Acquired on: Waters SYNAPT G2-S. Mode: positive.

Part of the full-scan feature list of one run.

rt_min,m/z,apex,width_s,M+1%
20.16,327.248,3.0e2,3,-
20.16,341.087,2.7e2,3,-
20.16,430.381,2.3e2,1,-
20.16,365.132,2.3e2,2,-
20.16,245.224,2.4e2,4,-
20.16,694.571,2.3e2,4,-
20.16,363.305,2.2e2,2,-
20.17,306.217,3.7e2,4,-
20.17,544.452,3.5e2,3,-
20.17,241.066,2.1e2,7,-
20.18,327.074,2.9e2,5,-
20.18,243.882,2.3e2,2,-
20.18,471.322,2.3e2,2,-
20.18,625.354,2.2e2,1,-
20.18,527.381,4.3e2,2,23
20.18,575.094,4.3e2,5,-
20.18,171.147,3.4e2,12,-
20.18,143.958,3.2e2,2,-
20.18,99.969,2.2e2,3,-
20.19,567.374,3.3e2,6,-
20.19,124.086,3.8e2,3,-
20.19,135.925,3.4e2,3,-
20.19,570.296,2.7e2,2,45
20.19,645.327,2.7e2,1,-
20.19,319.281,2.7e2,3,-
20.19,105.033,2.5e2,4,-
20.19,549.408,2.3e2,4,-
20.20,464.222,2.2e2,5,-
20.20,592.120,3.7e2,7,-
20.20,416.336,2.4e2,2,-
20.20,333.326,2.1e2,2,-
20.21,341.089,3.6e2,3,-
20.21,383.327,2.4e2,3,-
20.21,360.360,2.4e2,4,-
20.21,363.305,2.4e2,2,-
20.21,133.099,2.3e2,3,-
20.21,524.446,3.6e2,3,-
20.21,388.389,2.9e2,6,-
20.21,399.245,2.8e2,2,-
20.21,694.566,2.6e2,2,-
20.21,413.260,2.5e2,2,-
20.23,481.423,3.0e2,4,-
20.23,613.338,2.7e2,3,-
20.23,482.398,2.4e2,2,-
20.23,402.352,2.4e2,3,-
20.23,416.346,2.3e2,3,-
20.25,141.982,3.9e2,18,-
20.25,596.314,3.4e2,2,-
20.25,621.326,2.8e2,5,-
20.25,327.304,2.6e2,2,-
20.25,325.208,2.3e2,2,-
20.25,551.287,2.2e2,4,-
20.25,109.101,2.2e2,2,-
20.25,622.467,3.3e2,2,-
20.25,327.072,3.0e2,6,-
20.25,313.213,2.6e2,6,-
20.26,746.546,2.3e2,1,75
20.26,241.067,2.2e2,3,-
20.26,383.321,2.2e2,1,-
20.26,348.281,2.5e2,4,-
20.27,544.449,4.3e2,7,-
20.27,544.452,4.4e2,3,-
20.27,395.201,2.8e2,4,-
20.27,730.560,2.3e2,5,-
20.27,464.396,2.3e2,4,-
20.27,621.320,3.9e2,3,-
20.27,353.301,3.3e2,2,-
20.27,365.130,3.0e2,4,-
20.29,633.322,3.8e2,5,-
20.29,694.572,2.3e2,4,-
20.29,333.331,3.7e2,4,-
20.29,634.323,3.1e2,1,-
20.29,100.956,4.6e2,7,-
20.30,621.325,3.2e2,5,-
20.30,84.959,2.7e2,6,-
20.30,350.250,2.2e2,3,-
20.30,575.096,3.6e2,3,-
20.30,279.229,3.0e2,1,-
20.30,412.101,2.7e2,3,-
20.30,335.120,2.2e2,5,-
20.30,328.256,3.1e2,4,-
20.30,482.204,2.2e2,1,-
20.31,299.310,2.8e2,2,-
20.31,779.224,2.2e2,3,-
20.31,375.348,2.1e2,1,-
20.31,497.336,3.1e2,3,-
20.31,580.321,2.9e2,1,-
20.31,251.044,2.1e2,5,-
20.31,151.095,3.5e2,5,-
20.31,702.529,2.7e2,3,-
20.31,475.291,2.4e2,2,-
20.31,550.426,2.1e2,3,-
20.32,397.325,3.0e2,2,-
20.32,149.022,2.5e2,4,-
20.32,399.246,2.2e2,3,-
20.32,549.406,2.3e2,4,-
20.32,607.349,2.2e2,2,-
20.33,598.325,2.4e2,1,-
20.33,383.320,2.4e2,3,-
20.33,446.212,2.4e2,11,-
